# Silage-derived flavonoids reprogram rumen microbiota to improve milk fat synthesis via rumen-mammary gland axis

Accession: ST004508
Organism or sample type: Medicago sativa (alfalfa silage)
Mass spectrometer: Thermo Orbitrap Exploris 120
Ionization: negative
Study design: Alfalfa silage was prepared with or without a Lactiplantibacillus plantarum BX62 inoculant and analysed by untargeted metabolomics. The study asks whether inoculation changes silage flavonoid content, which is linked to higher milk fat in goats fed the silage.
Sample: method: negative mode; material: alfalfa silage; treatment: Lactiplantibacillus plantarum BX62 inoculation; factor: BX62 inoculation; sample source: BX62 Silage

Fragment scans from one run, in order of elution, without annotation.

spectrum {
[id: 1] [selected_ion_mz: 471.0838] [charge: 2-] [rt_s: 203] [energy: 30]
99.008: 32
113.024: 130
119.050: 17
145.029: 63
157.014: 22
163.039: 50
175.024: 37
193.034: 60
269.044: 999
270.048: 137
271.049: 15
351.055: 78
409.129: 17
509.076: 146
510.080: 21
527.087: 76
673.122: 85
674.126: 27
}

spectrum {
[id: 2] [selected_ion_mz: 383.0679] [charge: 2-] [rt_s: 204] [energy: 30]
85.029: 35
99.008: 63
113.024: 89
119.050: 113
145.029: 86
157.013: 12
163.039: 356
164.043: 32
175.024: 35
193.034: 20
269.044: 999
270.048: 142
271.049: 16
285.039: 14
333.045: 65
351.055: 46
427.065: 17
497.092: 32
}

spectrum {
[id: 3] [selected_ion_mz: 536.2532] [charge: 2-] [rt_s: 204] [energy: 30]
113.024: 60
131.034: 40
137.024: 95
143.034: 20
149.045: 25
152.011: 43
205.071: 31
399.091: 186
527.247: 36
536.252: 999
601.374: 24
619.385: 34
733.412: 46
734.417: 17
777.402: 31
778.408: 16
923.460: 140
924.462: 69
}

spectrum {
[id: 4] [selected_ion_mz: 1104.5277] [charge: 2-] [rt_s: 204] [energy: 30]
157.013: 17
205.070: 20
619.382: 16
777.402: 81
778.405: 53
895.465: 13
1041.522: 87
1042.525: 80
1043.525: 20
1085.513: 20
1086.516: 23
1087.524: 14
1089.543: 92
1090.547: 40
1104.524: 999
1106.528: 32
1119.552: 94
1120.556: 43
}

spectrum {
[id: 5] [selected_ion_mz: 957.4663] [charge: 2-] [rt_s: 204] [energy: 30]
157.013: 7
619.379: 9
701.384: 9
777.402: 56
778.407: 12
895.466: 34
896.468: 9
913.480: 10
957.465: 999
959.465: 15
1089.538: 7
}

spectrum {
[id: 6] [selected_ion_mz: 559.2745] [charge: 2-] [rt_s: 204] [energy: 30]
117.729: 48
131.035: 64
143.034: 45
161.044: 42
205.071: 45
269.044: 37
470.233: 74
486.245: 328
486.747: 153
487.249: 34
559.273: 206
925.471: 36
957.503: 238
958.512: 105
973.491: 48
1059.533: 999
1060.537: 518
1061.537: 126
}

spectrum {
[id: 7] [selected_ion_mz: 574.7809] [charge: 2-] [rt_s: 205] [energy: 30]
121.064: 47
121.175: 32
131.034: 36
143.035: 19
157.013: 11
161.045: 13
163.061: 19
205.072: 38
544.264: 16
763.422: 23
764.429: 12
957.511: 10
1071.535: 20
1072.544: 15
1089.543: 999
1090.546: 643
1091.543: 201
1092.553: 29
}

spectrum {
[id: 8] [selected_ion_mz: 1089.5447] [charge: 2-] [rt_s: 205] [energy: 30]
157.013: 9
163.060: 15
205.071: 24
605.402: 9
763.423: 13
881.488: 6
1027.543: 7
1071.533: 19
1072.533: 6
1089.542: 999
1091.529: 8
}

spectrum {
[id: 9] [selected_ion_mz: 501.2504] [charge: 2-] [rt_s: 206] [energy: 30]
104.835: 47
113.024: 147
157.014: 46
193.034: 32
284.031: 99
285.038: 43
299.055: 385
300.059: 52
314.042: 52
329.065: 187
351.056: 66
455.314: 34
509.076: 83
527.094: 44
703.133: 33
943.487: 999
944.489: 482
945.493: 105
}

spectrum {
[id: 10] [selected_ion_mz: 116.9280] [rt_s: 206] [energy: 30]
73.029: 105
74.025: 6
99.008: 12
99.925: 39
116.928: 999
}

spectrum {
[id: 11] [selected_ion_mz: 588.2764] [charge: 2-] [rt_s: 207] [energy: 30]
124.175: 30
124.398: 48
131.035: 19
143.034: 31
157.013: 19
161.044: 21
163.060: 24
205.071: 40
486.244: 88
559.273: 96
793.429: 18
937.483: 28
957.499: 67
973.501: 22
1101.547: 20
1117.539: 590
1118.542: 308
1119.553: 999
}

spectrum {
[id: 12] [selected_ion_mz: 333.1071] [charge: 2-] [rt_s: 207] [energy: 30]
87.008: 100
108.022: 96
146.061: 100
151.003: 115
152.011: 822
161.133: 145
246.113: 231
271.107: 323
317.024: 393
318.026: 202
333.107: 270
399.091: 715
400.095: 132
417.102: 999
418.105: 185
579.207: 169
607.201: 325
608.205: 107
}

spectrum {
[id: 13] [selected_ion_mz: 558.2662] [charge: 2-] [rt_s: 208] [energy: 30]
119.034: 17
143.034: 26
163.061: 28
205.071: 37
485.238: 18
527.265: 19
549.260: 39
549.761: 23
558.266: 999
615.389: 31
633.398: 37
747.430: 45
748.430: 17
791.419: 55
792.423: 26
891.471: 18
953.471: 81
954.473: 36
}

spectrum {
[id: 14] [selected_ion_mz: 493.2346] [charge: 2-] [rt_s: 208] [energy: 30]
113.024: 65
143.034: 38
163.061: 39
205.071: 52
455.315: 40
462.235: 57
473.325: 64
478.229: 367
478.731: 183
479.230: 33
484.229: 43
493.234: 999
587.356: 75
617.369: 31
631.347: 95
661.358: 31
779.418: 101
780.419: 38
}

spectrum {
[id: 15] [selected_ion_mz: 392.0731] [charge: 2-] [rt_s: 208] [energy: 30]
85.029: 104
99.008: 317
113.024: 134
121.029: 600
122.032: 34
129.019: 30
157.014: 50
175.024: 38
269.044: 58
299.018: 81
314.042: 284
315.045: 58
329.065: 999
330.069: 158
331.058: 36
333.045: 62
472.063: 32
487.087: 83
}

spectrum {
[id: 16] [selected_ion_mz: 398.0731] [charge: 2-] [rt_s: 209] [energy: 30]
85.029: 33
99.008: 74
113.024: 103
134.037: 83
163.039: 55
175.024: 41
175.040: 23
193.050: 259
194.053: 32
223.133: 131
267.123: 53
269.044: 999
270.048: 136
284.031: 43
299.055: 147
333.045: 77
351.055: 39
527.102: 34
}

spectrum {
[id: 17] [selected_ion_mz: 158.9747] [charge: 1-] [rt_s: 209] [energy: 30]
73.029: 11
100.933: 999
101.933: 58
116.928: 25
158.975: 32
}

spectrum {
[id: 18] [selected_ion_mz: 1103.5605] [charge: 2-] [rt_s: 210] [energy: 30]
157.013: 9
161.045: 5
163.060: 16
205.071: 28
473.360: 7
587.392: 7
619.418: 8
777.440: 14
895.501: 6
1041.557: 9
1085.549: 19
1086.549: 6
1103.558: 999
1105.551: 9
}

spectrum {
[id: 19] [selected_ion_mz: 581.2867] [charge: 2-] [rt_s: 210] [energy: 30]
122.621: 46
122.733: 31
131.035: 12
139.003: 11
143.035: 25
157.014: 14
163.061: 23
205.071: 36
462.207: 10
957.494: 15
958.516: 11
1085.551: 22
1103.560: 999
1104.561: 573
1105.561: 96
}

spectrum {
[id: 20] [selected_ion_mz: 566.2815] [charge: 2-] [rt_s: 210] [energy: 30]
119.287: 50
119.398: 26
121.030: 21
131.035: 29
143.035: 21
151.040: 23
164.071: 56
181.050: 25
205.071: 34
225.007: 39
357.135: 31
387.142: 87
473.362: 34
485.236: 56
1073.548: 999
1074.551: 530
1074.850: 19
1075.554: 121
}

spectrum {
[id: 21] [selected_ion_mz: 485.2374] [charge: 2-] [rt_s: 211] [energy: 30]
103.040: 24
113.024: 76
119.035: 33
135.008: 45
241.001: 37
269.044: 118
299.055: 28
363.143: 20
485.237: 999
509.077: 21
615.387: 28
633.397: 33
747.427: 35
791.416: 42
792.422: 20
807.415: 139
808.418: 55
811.446: 18
}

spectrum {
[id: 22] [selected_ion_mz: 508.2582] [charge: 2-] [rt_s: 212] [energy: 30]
106.392: 49
106.503: 20
113.024: 80
119.034: 41
131.035: 27
149.061: 28
157.014: 24
161.045: 21
163.060: 18
285.036: 22
339.180: 75
339.682: 22
455.315: 159
456.318: 37
679.369: 24
957.502: 999
958.504: 494
959.502: 108
}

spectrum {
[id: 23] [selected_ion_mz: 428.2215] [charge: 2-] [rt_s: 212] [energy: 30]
96.960: 721
98.956: 52
113.024: 79
256.996: 410
257.999: 93
258.993: 45
312.051: 38
329.067: 43
332.224: 45
383.956: 41
384.237: 999
385.242: 128
395.099: 40
413.968: 124
665.389: 74
797.429: 720
798.432: 286
799.436: 47
}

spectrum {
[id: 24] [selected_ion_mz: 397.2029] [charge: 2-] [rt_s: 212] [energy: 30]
85.029: 86
89.024: 156
99.008: 12
101.024: 13
113.024: 81
116.011: 27
131.035: 15
149.045: 29
157.013: 21
193.049: 16
269.044: 66
397.203: 999
619.383: 83
620.386: 29
645.361: 198
646.364: 70
647.370: 12
719.400: 11
}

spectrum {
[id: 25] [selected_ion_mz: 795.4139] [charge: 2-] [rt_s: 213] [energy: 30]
157.013: 11
175.024: 8
619.381: 27
620.387: 7
645.361: 5
719.396: 11
777.405: 5
795.412: 999
797.422: 16
}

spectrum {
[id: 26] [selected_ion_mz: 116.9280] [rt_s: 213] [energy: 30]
73.029: 120
99.008: 14
99.925: 37
116.928: 999
}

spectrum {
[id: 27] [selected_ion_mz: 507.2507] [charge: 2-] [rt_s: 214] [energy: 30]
113.024: 78
283.023: 140
284.031: 354
285.038: 167
313.034: 112
314.041: 122
413.214: 83
463.101: 213
470.232: 224
470.732: 103
486.244: 999
486.746: 522
487.249: 116
795.416: 90
925.478: 86
955.484: 165
956.494: 92
957.502: 796
}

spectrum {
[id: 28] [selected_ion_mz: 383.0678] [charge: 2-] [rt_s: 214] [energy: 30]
85.029: 30
95.014: 11
99.008: 59
113.024: 79
119.050: 106
145.029: 77
157.014: 12
163.039: 332
164.043: 27
175.024: 30
193.035: 18
269.044: 999
270.048: 143
271.048: 15
333.045: 57
351.055: 43
427.068: 13
497.091: 36
}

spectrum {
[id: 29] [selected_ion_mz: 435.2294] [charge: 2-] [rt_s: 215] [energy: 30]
101.024: 29
113.024: 181
157.013: 27
175.024: 31
185.118: 46
249.061: 258
267.070: 49
269.045: 28
309.081: 50
316.177: 33
332.191: 131
332.693: 45
405.219: 38
489.357: 29
665.386: 38
811.444: 999
812.448: 426
813.448: 87
}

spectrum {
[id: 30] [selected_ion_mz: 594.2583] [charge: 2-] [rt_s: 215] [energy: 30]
149.045: 20
205.071: 22
447.229: 18
520.257: 48
520.757: 25
542.252: 51
542.753: 26
551.259: 77
551.760: 41
572.263: 999
572.764: 528
573.265: 105
601.369: 25
619.380: 26
733.409: 19
777.405: 51
995.481: 82
996.483: 41
}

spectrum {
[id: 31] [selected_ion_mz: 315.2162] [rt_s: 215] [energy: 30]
165.990: 53
181.013: 11
216.041: 12
244.036: 10
255.029: 15
256.037: 13
272.031: 47
286.047: 12
300.026: 999
301.030: 141
301.070: 17
}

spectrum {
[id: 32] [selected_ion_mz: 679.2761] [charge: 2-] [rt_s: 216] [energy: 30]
157.014: 21
205.071: 28
284.031: 301
284.069: 19
285.036: 34
299.055: 999
300.058: 144
329.067: 34
470.231: 34
486.245: 152
486.746: 74
487.083: 22
503.332: 24
1015.506: 472
1016.508: 264
1017.518: 62
1059.503: 48
1060.493: 26
}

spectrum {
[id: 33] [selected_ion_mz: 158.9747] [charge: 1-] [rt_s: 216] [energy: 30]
100.933: 999
101.933: 60
115.920: 10
116.928: 24
158.975: 28
}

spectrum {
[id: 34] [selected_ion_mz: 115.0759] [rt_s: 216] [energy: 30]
114.056: 85
114.934: 34
115.076: 999
115.097: 6
}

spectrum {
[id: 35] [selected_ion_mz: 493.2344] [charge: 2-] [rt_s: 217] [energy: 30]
113.024: 42
143.035: 25
163.061: 25
205.071: 37
298.047: 50
420.207: 24
449.122: 99
450.126: 22
484.229: 38
485.325: 63
493.234: 999
503.335: 61
585.339: 30
599.356: 28
617.366: 80
618.369: 24
661.355: 97
662.361: 35
}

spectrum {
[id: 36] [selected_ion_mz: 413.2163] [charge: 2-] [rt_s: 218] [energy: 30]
87.045: 42
89.024: 34
101.024: 56
113.024: 43
119.035: 23
382.197: 125
382.700: 52
397.203: 604
397.704: 247
398.206: 50
403.203: 41
404.209: 26
413.215: 999
603.356: 19
617.366: 20
695.362: 40
707.362: 42
765.400: 31
}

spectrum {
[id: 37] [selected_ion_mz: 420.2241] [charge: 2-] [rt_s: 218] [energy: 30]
89.024: 93
96.960: 338
101.024: 162
113.024: 133
121.102: 107
201.149: 357
247.137: 152
285.040: 94
359.278: 999
360.281: 307
361.296: 189
485.329: 77
503.335: 87
661.360: 185
662.360: 80
665.394: 78
781.435: 364
782.435: 164
}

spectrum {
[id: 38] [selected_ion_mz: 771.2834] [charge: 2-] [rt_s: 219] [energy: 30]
269.044: 861
270.047: 100
285.039: 786
286.043: 113
299.055: 34
329.065: 29
333.043: 24
633.106: 23
661.355: 83
662.359: 24
779.427: 15
925.476: 84
926.486: 32
985.454: 23
986.460: 21
987.475: 999
988.479: 451
989.474: 77
}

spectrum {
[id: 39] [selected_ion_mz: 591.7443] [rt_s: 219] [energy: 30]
71.014: 19
75.009: 18
85.029: 35
89.024: 30
101.024: 23
113.024: 30
119.034: 13
269.044: 999
270.048: 179
284.032: 23
285.039: 92
286.045: 14
397.203: 15
413.216: 44
413.719: 23
447.092: 14
447.220: 27
489.102: 18
}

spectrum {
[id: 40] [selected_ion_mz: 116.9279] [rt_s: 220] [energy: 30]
73.029: 91
99.008: 11
99.925: 34
116.928: 999
}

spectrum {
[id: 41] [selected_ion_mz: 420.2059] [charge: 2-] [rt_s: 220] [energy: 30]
89.024: 31
99.008: 20
101.024: 49
113.024: 40
119.034: 25
247.136: 31
359.277: 22
420.206: 999
485.325: 45
503.336: 55
504.337: 16
585.341: 35
599.355: 17
617.365: 53
618.369: 23
661.356: 76
662.361: 31
695.363: 19
}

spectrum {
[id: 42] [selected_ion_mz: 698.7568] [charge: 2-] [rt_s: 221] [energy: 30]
152.011: 17
228.499: 15
269.044: 771
270.048: 130
270.082: 16
285.039: 783
286.042: 131
287.042: 20
655.180: 35
661.357: 75
662.364: 27
779.423: 50
780.419: 17
841.209: 23
841.418: 999
842.421: 491
842.628: 18
843.425: 127
}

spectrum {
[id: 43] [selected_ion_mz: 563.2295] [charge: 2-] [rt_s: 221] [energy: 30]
137.024: 59
151.003: 19
249.059: 14
285.039: 999
286.042: 121
327.085: 15
402.191: 22
425.106: 13
446.178: 16
503.330: 27
585.336: 15
661.355: 74
662.356: 20
779.414: 54
780.413: 20
841.418: 552
842.422: 246
843.420: 46
}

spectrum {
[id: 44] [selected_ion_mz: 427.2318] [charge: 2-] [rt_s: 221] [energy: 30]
96.960: 254
99.008: 56
100.933: 152
113.024: 122
116.928: 157
209.118: 50
256.996: 73
268.036: 127
269.044: 155
293.048: 70
327.216: 165
347.022: 61
373.109: 74
384.237: 486
391.120: 98
795.450: 999
796.452: 442
797.446: 89
}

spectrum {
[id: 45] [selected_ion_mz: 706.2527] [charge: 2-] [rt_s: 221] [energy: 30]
231.695: 12
249.062: 14
267.071: 18
269.046: 34
285.006: 14
285.039: 999
286.042: 140
287.045: 18
645.353: 19
661.357: 47
669.420: 46
670.419: 23
779.417: 46
841.207: 22
841.418: 719
841.626: 19
842.421: 306
843.425: 52
}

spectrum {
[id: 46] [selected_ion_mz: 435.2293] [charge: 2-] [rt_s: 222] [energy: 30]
96.960: 113
101.024: 36
113.024: 73
115.051: 20
164.071: 31
259.012: 25
269.045: 28
392.160: 32
405.221: 19
405.723: 18
649.392: 67
650.397: 24
809.426: 43
810.432: 40
811.445: 999
812.253: 16
812.448: 471
813.453: 85
}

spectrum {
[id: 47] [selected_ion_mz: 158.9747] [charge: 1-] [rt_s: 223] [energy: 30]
100.933: 999
101.933: 61
115.920: 11
116.928: 24
158.975: 31
}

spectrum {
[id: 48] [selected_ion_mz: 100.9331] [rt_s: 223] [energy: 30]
55.019: 10
57.034: 19
59.014: 25
73.029: 70
100.933: 999
}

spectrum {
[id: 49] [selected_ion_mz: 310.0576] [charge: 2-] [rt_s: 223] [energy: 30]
71.014: 20
85.029: 27
99.008: 28
113.024: 65
134.037: 81
160.016: 97
175.039: 464
176.043: 46
193.050: 91
267.029: 43
268.036: 35
269.016: 19
269.044: 999
270.048: 140
291.195: 106
292.198: 31
296.031: 62
427.065: 76
}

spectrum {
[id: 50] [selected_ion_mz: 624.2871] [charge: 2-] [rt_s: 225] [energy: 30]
157.014: 15
205.071: 22
247.080: 23
329.065: 13
417.102: 17
449.324: 12
619.417: 12
777.440: 17
999.504: 26
1041.560: 16
1042.551: 11
1085.547: 27
1086.566: 12
1103.554: 34
1104.557: 15
1145.569: 999
1146.572: 614
1147.573: 128
}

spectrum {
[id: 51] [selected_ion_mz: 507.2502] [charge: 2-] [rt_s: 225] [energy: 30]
113.024: 77
284.031: 62
299.017: 77
301.034: 84
314.041: 63
315.049: 98
397.204: 78
413.216: 64
463.101: 475
464.104: 103
470.231: 264
470.733: 110
486.244: 999
486.746: 559
487.247: 128
795.410: 122
827.440: 78
955.487: 104
}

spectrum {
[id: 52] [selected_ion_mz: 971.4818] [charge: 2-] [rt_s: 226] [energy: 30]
157.014: 8
163.060: 10
205.071: 16
469.329: 7
487.341: 21
569.346: 7
601.372: 31
619.382: 7
645.361: 68
646.363: 16
763.423: 31
764.424: 8
909.481: 67
910.486: 20
927.495: 6
953.469: 18
971.481: 999
973.479: 9
}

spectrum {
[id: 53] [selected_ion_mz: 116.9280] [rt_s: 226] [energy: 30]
73.029: 136
74.025: 6
99.008: 15
99.925: 36
116.928: 999
}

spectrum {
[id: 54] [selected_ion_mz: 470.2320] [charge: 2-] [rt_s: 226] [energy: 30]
101.024: 25
113.024: 51
131.035: 39
143.034: 27
205.071: 43
269.045: 107
397.203: 28
455.227: 33
461.227: 36
470.232: 999
487.340: 88
488.345: 25
569.345: 31
601.372: 108
602.377: 43
645.361: 106
646.366: 36
765.405: 26
}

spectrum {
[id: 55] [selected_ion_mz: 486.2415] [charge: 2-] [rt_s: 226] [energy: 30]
113.024: 120
143.035: 85
163.061: 84
205.071: 130
412.208: 54
469.330: 115
470.231: 90
470.333: 60
470.733: 63
476.231: 59
476.733: 57
486.241: 999
488.344: 77
569.347: 66
601.372: 240
602.375: 142
645.361: 297
646.365: 173
}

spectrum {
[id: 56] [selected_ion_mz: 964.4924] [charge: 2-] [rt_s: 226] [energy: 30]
157.013: 25
163.060: 34
205.071: 53
487.339: 23
601.371: 36
645.360: 82
646.365: 32
763.424: 37
909.481: 78
910.485: 38
928.489: 21
953.469: 22
957.501: 999
958.504: 508
959.506: 132
971.480: 986
972.483: 511
973.486: 145
}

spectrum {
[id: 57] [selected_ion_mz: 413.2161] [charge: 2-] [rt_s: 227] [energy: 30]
87.045: 56
89.024: 59
101.024: 78
113.024: 62
119.035: 31
211.133: 29
329.065: 35
382.198: 173
382.700: 72
397.203: 716
397.705: 307
398.207: 62
403.203: 57
404.209: 28
413.215: 999
695.360: 49
707.363: 52
765.399: 42
}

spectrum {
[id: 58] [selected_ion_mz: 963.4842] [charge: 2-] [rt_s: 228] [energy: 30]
163.060: 27
205.071: 43
327.216: 150
601.371: 30
645.361: 68
763.423: 27
909.480: 67
910.485: 21
925.476: 26
926.477: 24
927.487: 38
953.471: 26
955.486: 803
956.489: 338
957.498: 255
971.480: 999
972.482: 348
973.484: 55
}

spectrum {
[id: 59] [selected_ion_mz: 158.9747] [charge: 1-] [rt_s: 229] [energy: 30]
100.933: 999
101.933: 61
115.920: 11
116.928: 21
158.975: 31
}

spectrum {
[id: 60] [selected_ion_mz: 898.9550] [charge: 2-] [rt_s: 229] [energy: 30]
487.340: 40
530.353: 20
601.371: 57
602.375: 19
619.381: 18
645.361: 134
646.365: 50
763.423: 59
764.427: 27
825.272: 20
825.423: 999
826.426: 459
827.429: 112
909.480: 60
910.485: 30
971.481: 796
972.483: 418
973.486: 116
}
